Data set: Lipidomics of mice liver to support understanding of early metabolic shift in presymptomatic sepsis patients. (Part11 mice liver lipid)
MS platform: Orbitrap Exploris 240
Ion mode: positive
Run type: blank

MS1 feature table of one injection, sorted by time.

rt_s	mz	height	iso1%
984	793.579	9.3e4	-
984	628.195	7.9e4	-
984	687.507	6.8e4	-
984	491.309	6.2e4	-
985	904.832	1.8e5	-
985	827.710	1.7e5	60
985	854.730	1.5e5	-
985	878.815	1.5e5	-
985	740.882	8.8e4	-
985	843.682	7.8e4	-
985	624.138	6.8e4	-
985	707.587	5.9e4	-
985	1101.813	5.0e4	-
986	956.865	1.7e5	73
986	916.831	1.2e5	83
986	769.563	7.6e4	-
986	942.848	7.6e4	63
986	928.834	5.6e4	-
986	875.318	5.1e4	-
986	568.348	5.0e4	-
987	921.731	1.8e5	58
987	869.698	1.5e5	52
987	782.582	8.3e4	-
987	789.577	8.2e4	-
987	775.565	6.1e4	-
987	705.521	5.6e4	-
988	837.291	5.4e4	-
988	604.790	7.8e4	-
988	1043.773	6.6e4	-
988	726.532	4.7e4	-
988	576.535	4.6e4	-
989	953.375	7.1e4	-
989	684.608	4.7e4	-
990	760.227	7.3e4	-
990	535.335	6.4e4	-
990	764.785	5.8e4	-
990	413.266	5.5e4	-
990	985.728	6.3e4	-
990	536.165	5.1e4	-
990	848.626	4.7e4	-
991	831.684	1.6e5	63
991	788.578	7.3e4	-
991	728.535	5.4e4	-
991	1130.336	5.1e4	-
991	615.453	5.0e4	-
991	541.450	4.8e4	-
992	636.981	7.2e4	-
992	978.761	5.7e4	-
992	841.726	1.2e5	49
992	553.408	5.9e4	-
992	682.513	5.8e4	-
992	857.700	5.5e4	-
992	520.395	5.0e4	-
993	862.785	9.5e4	68
993	769.564	5.1e4	-
994	835.616	6.7e4	-
994	840.623	6.3e4	-
994	551.346	5.7e4	-
994	867.741	5.4e4	-
994	959.788	5.0e4	-
995	954.834	7.9e4	-
995	832.505	6.2e4	-
995	818.275	5.6e4	-
995	983.712	5.6e4	-
995	604.455	4.9e4	-
995	391.342	4.6e4	-
996	818.592	7.4e4	-
996	1101.314	4.8e4	-
996	775.689	4.6e4	-
996	898.666	5.9e4	-
996	909.555	5.3e4	-
997	776.572	8.9e4	-
997	543.842	8.8e4	-
997	536.165	6.6e4	-
997	817.276	6.5e4	-
997	780.573	5.1e4	-
998	767.562	7.6e4	-
998	1090.740	6.5e4	-
998	557.349	6.0e4	-
998	761.554	5.6e4	-
998	675.508	5.5e4	-
998	894.662	4.8e4	-
998	789.576	1.1e5	-
998	965.714	7.1e4	-
998	406.389	5.0e4	-
998	550.843	4.8e4	-
999	806.593	7.5e4	-
999	772.568	7.4e4	-
999	663.166	6.5e4	-
999	603.453	5.5e4	-
999	322.210	5.4e4	-
999	659.480	4.9e4	-
999	762.821	4.6e4	-
1000	869.647	7.7e4	-
1000	380.337	6.8e4	-
1000	714.527	6.3e4	-
1000	775.564	5.3e4	-
1000	631.393	4.8e4	-
1000	871.714	1.4e5	60
1000	666.000	1.2e5	-
1000	740.882	8.7e4	-
1000	793.578	7.8e4	-
1000	623.803	6.2e4	-
1000	993.742	6.0e4	-
1000	447.904	5.8e4	-
1000	719.289	5.4e4	-
1000	339.345	5.2e4	-
1001	923.746	2.0e5	58
1001	687.507	7.8e4	-
1001	930.847	7.3e4	-
1001	685.204	6.5e4	-
1001	795.583	6.3e4	-
1001	1071.793	5.7e4	-
1001	820.602	5.4e4	-
1001	499.816	5.3e4	-
1001	865.528	4.8e4	-
1001	414.231	4.7e4	-
1002	897.730	2.1e5	65
1002	918.848	1.4e5	65
1002	944.864	9.6e4	-
1002	945.867	9.6e4	-
1002	760.225	8.7e4	-
1002	892.830	8.1e4	65
1002	847.618	7.5e4	-
1002	760.058	7.5e4	-
1002	779.581	7.0e4	-
1002	875.318	5.8e4	-
1002	327.008	5.5e4	-
1002	859.628	5.2e4	-
1002	363.310	4.8e4	-
1002	920.558	4.5e4	-
1002	579.362	7.6e4	-
1002	765.061	6.4e4	-
1002	529.414	5.7e4	-
1002	702.504	5.3e4	-
1002	565.567	5.1e4	-
1003	1043.771	8.6e4	-
1003	1072.294	5.8e4	-
1003	565.855	5.7e4	-
1003	556.859	5.4e4	-
1004	578.437	7.5e4	-
1004	768.563	6.7e4	-
1004	300.202	5.5e4	-
1004	566.889	5.5e4	-
1004	695.523	5.3e4	-
1004	536.165	5.0e4	-
1004	408.919	4.6e4	-
1004	755.553	7.9e4	-
1004	309.227	5.3e4	-
1004	736.041	5.0e4	-
1004	830.609	4.9e4	-
1004	513.322	4.8e4	-
1005	817.944	7.6e4	-
1006	759.673	7.4e4	-
1006	719.535	6.2e4	-
1006	305.303	5.7e4	-
1006	623.804	7.3e4	-
1006	956.709	6.9e4	-
1006	818.594	6.3e4	-
1006	584.438	5.1e4	-
1006	576.535	5.1e4	-
1007	859.714	1.1e5	-
1007	855.972	6.6e4	-
1007	817.276	6.1e4	65
1007	551.346	6.0e4	-
1007	710.521	6.0e4	-
1007	410.856	6.0e4	-
1007	806.594	5.0e4	-
1008	659.481	5.0e4	-
1008	843.741	2.0e5	54
1008	914.347	8.4e4	-
1008	788.576	5.7e4	-
1008	477.301	5.2e4	-
1009	749.549	7.8e4	-
1009	559.425	6.3e4	-
1010	864.801	1.5e5	48
1010	920.862	9.3e4	61
1010	757.557	8.4e4	-
1010	391.284	7.7e4	-
1010	482.856	7.7e4	-
1010	835.618	6.6e4	-
1010	892.828	6.0e4	-
1010	895.334	5.6e4	-
1010	815.598	5.1e4	-
1010	774.690	2.0e5	-
1010	743.545	1.2e5	-
1010	406.121	1.2e5	-
1010	731.741	1.2e5	-
1010	612.374	8.2e4	-
1010	540.411	7.9e4	-
1010	775.067	7.7e4	-
1010	661.495	7.6e4	-
1010	890.816	7.2e4	-
1010	492.405	7.2e4	-
1010	765.574	6.9e4	-
1010	497.424	6.7e4	-
1010	656.493	6.5e4	-
1010	463.130	5.9e4	-
1010	909.555	5.8e4	-
1010	414.231	5.5e4	-
1010	658.478	5.5e4	-
1010	1021.701	5.3e4	-
1010	702.632	5.1e4	-
1010	288.290	5.1e4	-
1010	498.452	5.0e4	-
1011	610.625	1.1e5	-
1011	280.890	7.5e4	-
1011	683.602	7.4e4	-
1011	1013.749	7.3e4	-
1011	746.045	7.1e4	-
1011	453.344	7.0e4	-
1011	1130.335	6.0e4	-
1011	631.393	5.8e4	-
1011	229.180	5.4e4	-
1011	475.414	5.3e4	-
1011	537.536	4.9e4	-
1011	340.931	4.8e4	-
1011	964.777	4.7e4	-
1012	811.601	1.2e5	-
1012	403.353	1.1e5	-
1012	665.460	1.0e5	-
1012	679.627	9.5e4	-
1012	1361.355	9.1e4	-
1012	797.929	8.7e4	-
1012	777.235	7.6e4	-
1012	573.360	7.3e4	-
1012	226.159	6.7e4	-
1012	372.184	6.7e4	-
1012	529.414	6.5e4	-
1012	792.575	6.5e4	-
1012	565.567	6.3e4	-
1012	796.742	6.2e4	-
1012	983.712	5.9e4	-
1012	363.310	5.7e4	-
1012	565.762	5.2e4	-
1012	711.523	4.9e4	-
1012	441.887	4.7e4	-
1012	549.507	1.2e5	-
1012	1353.245	9.0e4	-
1012	744.653	8.5e4	-
1012	788.681	8.4e4	-
1012	624.236	7.0e4	-
1012	279.159	6.9e4	-
1012	718.530	6.8e4	-
1012	557.348	6.5e4	-
1012	762.821	5.6e4	-
1012	972.388	5.3e4	-
1013	536.166	6.2e4	-
1014	784.576	6.2e4	-
1014	699.515	5.8e4	-
1014	391.342	4.6e4	-
1014	914.347	7.0e4	-
1015	760.226	8.7e4	-
1015	894.999	8.3e4	-
1015	777.575	8.1e4	-
1015	754.551	6.8e4	-
1015	818.593	6.8e4	-
1015	477.302	5.6e4	-
1015	757.556	7.7e4	-
1015	937.571	6.1e4	-
1016	513.322	6.4e4	-
1016	291.253	4.6e4	-
1017	934.878	1.5e5	64
1017	906.845	9.0e4	-
1017	899.745	8.3e4	-
1017	909.787	7.9e4	-
1017	840.624	6.7e4	-
1017	983.714	5.8e4	-
1017	436.400	5.2e4	-
1017	410.856	4.9e4	-
1017	873.730	1.9e5	50
1017	883.772	1.7e5	51
1017	904.832	1.5e5	62
1017	960.895	8.8e4	62
1017	910.791	7.9e4	-
1017	1042.769	5.9e4	-
1017	1101.315	5.5e4	-
1018	798.924	6.2e4	-
1018	953.581	4.6e4	-
1019	806.594	8.8e4	-
1019	775.566	8.7e4	-
1019	832.607	7.9e4	-
1019	780.574	6.8e4	-
1019	891.647	6.4e4	-
1019	682.513	5.0e4	-
1019	554.427	6.4e4	-
1019	469.296	6.0e4	-
1019	663.166	5.6e4	-
1019	212.143	5.5e4	-
1019	821.601	5.3e4	-
1020	847.618	8.4e4	-
1020	587.868	5.8e4	-
1020	672.526	5.5e4	-
1020	732.446	5.0e4	-
1021	749.548	6.2e4	-
1021	1008.734	5.6e4	-
1021	656.494	5.2e4	-
1021	352.247	4.9e4	-
1021	898.666	6.0e4	-
1021	775.690	5.0e4	-
1021	1021.700	5.0e4	-
1021	551.346	4.6e4	-
1022	796.581	7.0e4	-
1022	894.663	6.1e4	-
1022	848.628	6.1e4	-
1022	706.520	5.3e4	-
1023	788.578	7.1e4	-
1023	719.535	5.8e4	-
1023	1024.621	4.7e4	-
1023	798.926	6.3e4	-
1023	520.395	5.0e4	-
1024	662.498	1.2e5	-
1024	746.559	7.0e4	-
1024	559.425	4.9e4	-
1025	866.817	1.4e5	56
1025	792.575	9.1e4	-
1025	871.773	7.6e4	-
1025	767.064	5.8e4	-
1026	914.346	6.2e4	-
1026	673.494	6.0e4	-
1026	658.479	5.3e4	-
1026	895.333	5.2e4	-
1026	670.242	4.9e4	-
1026	447.283	4.5e4	-
1027	425.364	5.9e4	-
1027	855.970	5.6e4	-
1027	757.556	5.3e4	-
1027	682.515	6.1e4	-
1027	691.506	6.0e4	-
1027	804.086	5.9e4	-
1027	408.919	5.2e4	-
1027	834.615	5.1e4	-
1028	796.581	6.8e4	-
1028	726.532	5.5e4	-
1028	991.734	5.2e4	-
1029	609.881	6.2e4	-
1029	673.414	5.7e4	-
1029	745.548	1.1e5	-
1029	817.276	9.2e4	-
1029	830.610	6.8e4	-
1029	775.066	5.5e4	-
1029	848.627	5.5e4	-
1029	876.320	5.4e4	-
1029	238.099	4.5e4	-
1030	718.529	7.1e4	-
1030	755.554	6.3e4	-
1030	743.678	5.4e4	-
1030	705.520	4.8e4	-
1030	920.557	4.7e4	-
1031	793.580	7.3e4	-
1031	806.594	6.7e4	-
1031	322.210	4.9e4	-
1031	441.887	4.5e4	-
1031	784.574	8.1e4	-
1031	808.591	5.4e4	-
1031	789.079	5.2e4	-
1031	436.400	4.6e4	-
1032	901.762	1.1e5	75
1032	906.848	1.1e5	63
1032	818.276	6.1e4	-
1032	847.618	5.8e4	-
1032	909.867	5.5e4	-
1032	658.478	5.3e4	-
1032	1014.750	5.1e4	-
1032	298.347	4.7e4	-
1033	922.881	1.2e5	54
1033	753.559	8.8e4	-
1033	815.597	6.8e4	-
1033	301.148	6.4e4	-
1033	1043.771	5.7e4	-
1033	734.527	5.6e4	-
1033	446.888	4.8e4	-
1033	631.393	7.3e4	-
1033	876.639	6.7e4	-
1033	799.588	5.8e4	-
1033	909.555	5.6e4	-
1033	953.581	5.4e4	-
1033	875.318	5.2e4	-
1033	445.346	4.6e4	-
1034	701.409	7.1e4	-
1034	844.616	6.1e4	-
1034	608.385	5.8e4	-
1034	607.959	5.6e4	-
1034	728.534	5.4e4	-
1034	818.098	5.1e4	-
1034	550.843	4.6e4	-
1034	749.548	5.8e4	-
1034	780.571	5.7e4	-
1034	469.296	5.7e4	-
1034	788.684	5.3e4	-
1034	798.925	4.9e4	-
1034	832.240	4.6e4	-
1034	1063.785	4.6e4	-
1035	513.322	6.3e4	-
1035	789.245	5.7e4	-
1035	740.887	5.2e4	-
1036	836.622	8.0e4	-
1036	898.667	5.7e4	-
1037	1042.771	5.9e4	-
1037	735.537	5.0e4	-
